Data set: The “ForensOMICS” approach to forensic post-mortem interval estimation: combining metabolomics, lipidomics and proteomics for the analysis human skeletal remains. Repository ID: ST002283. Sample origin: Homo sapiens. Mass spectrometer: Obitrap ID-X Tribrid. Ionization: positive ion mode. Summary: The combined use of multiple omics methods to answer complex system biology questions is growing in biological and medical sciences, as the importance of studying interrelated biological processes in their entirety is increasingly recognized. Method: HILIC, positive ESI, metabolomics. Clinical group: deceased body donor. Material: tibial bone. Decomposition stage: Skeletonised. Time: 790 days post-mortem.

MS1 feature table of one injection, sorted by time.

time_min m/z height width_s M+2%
1.68 583.5268 1.4e5 3 -
1.68 568.7333 1.3e5 6 -
1.68 687.5096 1.3e5 3 -
1.68 537.5334 1.3e5 4 -
1.68 875.6456 1.3e5 6 -
1.68 371.1008 1.3e5 4 -
1.68 510.3988 1.2e5 4 -
1.68 508.4203 1.2e5 4 -
1.68 519.4046 1.2e5 4 -
1.68 310.0405 1.2e5 5 -
1.68 778.5460 1.1e5 4 -
1.68 709.9449 1.1e5 4 -
1.68 784.6497 1.1e5 5 -
1.68 464.3945 1.0e5 3 -
1.68 577.4446 9.3e4 5 -
1.68 740.6227 9.1e4 3 -
1.69 526.8950 2.3e5 5 -
1.69 361.2214 2.1e5 5 -
1.69 746.4812 1.9e5 3 -
1.69 369.1248 1.5e5 4 -
1.69 172.1148 1.3e5 5 -
1.69 149.0228 1.3e5 7 -
1.69 270.2783 1.3e5 4 -
1.69 635.4800 1.0e5 5 -
1.69 621.7680 1.0e5 7 -
1.69 775.4828 7.0e4 4 -
1.70 378.3575 2.8e5 5 -
1.70 198.1846 9.8e4 2 -
1.71 441.3542 3.5e5 5 -
1.71 444.3787 3.3e5 5 -
1.71 874.6422 3.0e5 6 -
1.71 209.1529 2.7e5 5 -
1.71 715.5741 2.6e5 5 -
1.71 598.4872 2.6e5 6 -
1.71 962.6948 2.4e5 5 -
1.71 675.6739 2.4e5 3 -
1.71 155.0463 2.4e5 5 -
1.71 507.2702 2.3e5 6 -
1.71 644.3932 2.2e5 3 -
1.71 244.1900 2.1e5 4 -
1.71 397.3284 1.7e5 3 -
1.71 133.1008 1.7e5 5 -
1.71 173.1320 1.5e5 4 -
1.71 351.1794 1.4e5 5 -
1.71 631.4738 1.4e5 5 -
1.71 514.4144 1.4e5 5 -
1.71 600.3666 1.3e5 2 -
1.71 408.3081 1.2e5 3 -
1.71 491.4295 1.2e5 6 -
1.71 482.4319 1.1e5 5 -
1.71 191.1425 1.1e5 5 -
1.71 325.2245 1.1e5 4 -
1.71 189.1116 1.0e5 4 -
1.71 672.5506 9.7e4 4 -
1.71 691.4629 9.5e4 4 -
1.71 208.1690 8.6e4 3 -
1.71 544.4240 8.4e4 3 -
1.71 163.1476 8.1e4 5 -
1.72 512.3778 2.5e5 7 -
1.72 633.4632 1.6e5 4 -
1.72 515.3906 1.2e5 3 -
1.72 299.2572 1.1e5 4 -
1.72 685.4756 1.1e5 3 -
1.72 193.1581 7.2e4 2 -
1.72 518.4029 6.6e4 3 -
1.73 391.3414 2.7e5 6 -
1.73 688.4187 2.4e5 6 -
1.73 558.4415 1.9e5 5 -
1.73 471.3661 1.9e5 7 -
1.73 467.2783 8.3e4 4 -
1.74 732.4453 3.4e5 6 -
1.74 733.5423 3.3e5 3 -
1.74 364.3413 3.1e5 5 -
1.74 578.9184 2.6e5 6 -
1.74 399.3077 2.4e5 5 -
1.74 327.0070 2.4e5 6 -
1.74 504.3812 2.2e5 7 -
1.74 329.0042 2.1e5 6 -
1.74 602.4672 2.1e5 2 -
1.74 453.3972 1.9e5 6 -
1.74 412.3892 1.8e5 5 -
1.74 323.2108 1.6e5 5 -
1.74 686.5371 1.3e5 7 -
1.74 331.0012 1.3e5 2 -
1.74 279.1581 1.1e5 10 -
1.74 385.2930 1.1e5 4 -
1.76 370.2950 2.0e5 7 -
1.76 265.2516 8.6e4 3 -
1.77 680.9863 3.4e5 7 -
1.77 458.3472 2.2e5 6 -
1.77 408.3313 2.1e5 5 -
1.77 414.3209 2.0e5 6 -
1.77 473.3442 1.8e5 3 -
1.77 496.3045 1.2e5 3 -
1.78 600.4301 3.6e5 6 -
1.78 540.4091 3.6e5 6 -
1.78 666.4685 3.1e5 4 -
1.78 487.3594 2.8e5 4 -
1.78 540.3302 2.3e5 6 -
1.78 407.3359 2.3e5 5 -
1.78 531.3852 2.2e5 2 -
1.78 865.6197 2.0e5 4 -
1.78 321.2411 1.9e5 6 -
1.78 742.5072 1.9e5 4 -
1.78 493.3488 1.7e5 5 -
1.78 429.3181 1.6e5 3 -
1.78 665.4184 1.5e5 8 -
1.78 642.5130 1.5e5 6 -
1.78 283.1895 1.5e5 4 -
1.78 578.2787 1.3e5 6 -
1.79 173.1530 3.6e5 3 -
1.79 688.4823 3.5e5 4 -
1.79 710.9970 3.4e5 6 -
1.79 334.3022 3.4e5 6 -
1.79 203.0907 3.2e5 3 -
1.79 328.2835 3.1e5 3 -
1.79 352.3050 3.0e5 4 -
1.79 444.3319 2.9e5 6 -
1.79 295.2258 2.8e5 6 -
1.79 835.5825 2.5e5 5 -
1.79 512.8795 2.5e5 8 -
1.79 672.4877 2.3e5 7 -
1.79 791.0511 2.2e5 4 -
1.79 310.2730 2.2e5 3 -
1.79 400.3055 2.1e5 4 -
1.79 364.2817 2.0e5 4 -
1.79 158.1534 1.9e5 4 -
1.79 277.2363 1.6e5 3 -
1.79 599.3784 1.6e5 5 -
1.79 547.4025 1.5e5 3 -
1.79 674.4144 1.4e5 3 -
1.79 366.3209 1.3e5 3 -
1.79 687.9318 1.2e5 8 -
1.82 297.2414 3.5e5 7 -
1.82 480.2946 2.7e5 5 -
1.82 716.5131 2.6e5 5 -
1.82 279.2310 2.5e5 8 -
1.82 100.5227 2.1e5 6 -
1.82 754.5219 2.0e5 5 -
1.82 790.5489 1.8e5 8 -
1.82 335.2185 1.7e5 5 -
1.82 732.5092 1.7e5 8 -
1.82 712.5065 1.7e5 7 -
1.82 100.6324 1.6e5 3 -
1.82 110.3065 1.5e5 6 -
1.82 324.2887 1.5e5 4 -
1.82 115.1962 1.5e5 5 -
1.82 100.6341 1.3e5 3 -
1.82 105.5242 1.1e5 3 -
1.82 149.0230 9.6e4 4 -
1.83 746.5241 3.1e5 6 -
1.83 217.1614 3.0e5 3 -
1.83 314.2679 2.9e5 5 -
1.83 620.4352 2.1e5 3 -
1.83 100.5207 1.9e5 6 -
1.83 275.1997 1.8e5 4 -
1.83 105.4125 1.8e5 6 -
1.83 767.5299 1.7e5 3 -
1.83 105.4145 1.5e5 6 -
1.83 293.2102 1.4e5 6 -
1.84 277.2154 3.1e5 6 -
1.84 235.1895 3.1e5 3 -
1.84 529.8327 2.2e5 4 -
1.84 311.2206 1.5e5 6 -
1.84 105.5260 1.0e5 3 -
1.85 848.6279 2.8e5 5 -
1.85 493.3786 1.7e5 4 -
1.86 810.5540 3.5e5 6 -
1.86 776.5706 3.4e5 6 -
1.86 657.4021 3.2e5 6 -
1.86 804.6022 2.8e5 6 -
1.86 618.3863 2.8e5 7 -
1.86 723.5066 2.4e5 4 -
1.86 500.3165 2.3e5 6 -
1.86 717.5179 1.7e5 7 -
1.86 110.3044 1.6e5 5 -
1.86 193.1582 1.2e5 4 -
1.86 908.7009 9.5e4 4 -
1.86 102.4106 7.5e4 2 -
1.88 894.5452 2.7e5 6 -
1.89 596.3740 2.5e5 5 -
1.89 214.1793 2.4e5 6 -
1.89 537.4041 2.0e5 5 -
1.89 239.1635 1.3e5 3 -
1.90 670.4162 1.7e5 5 -
1.90 423.3581 1.2e5 6 -
1.91 286.2367 3.5e5 5 -
1.91 151.0960 2.9e5 5 -
1.91 257.1737 2.8e5 3 -
1.91 542.4064 2.6e5 3 -
1.92 316.1931 2.6e5 3 -
1.92 313.2367 1.1e5 4 -
1.92 448.3367 3.1e5 6 -
1.93 470.3491 3.5e5 6 -
1.93 578.7461 3.3e5 4 -
1.93 159.3654 2.9e5 3 -
1.93 153.8623 2.8e5 3 -
1.93 148.3620 2.6e5 2 -
1.93 159.3691 2.4e5 3 -
1.93 133.0854 2.1e5 5 -
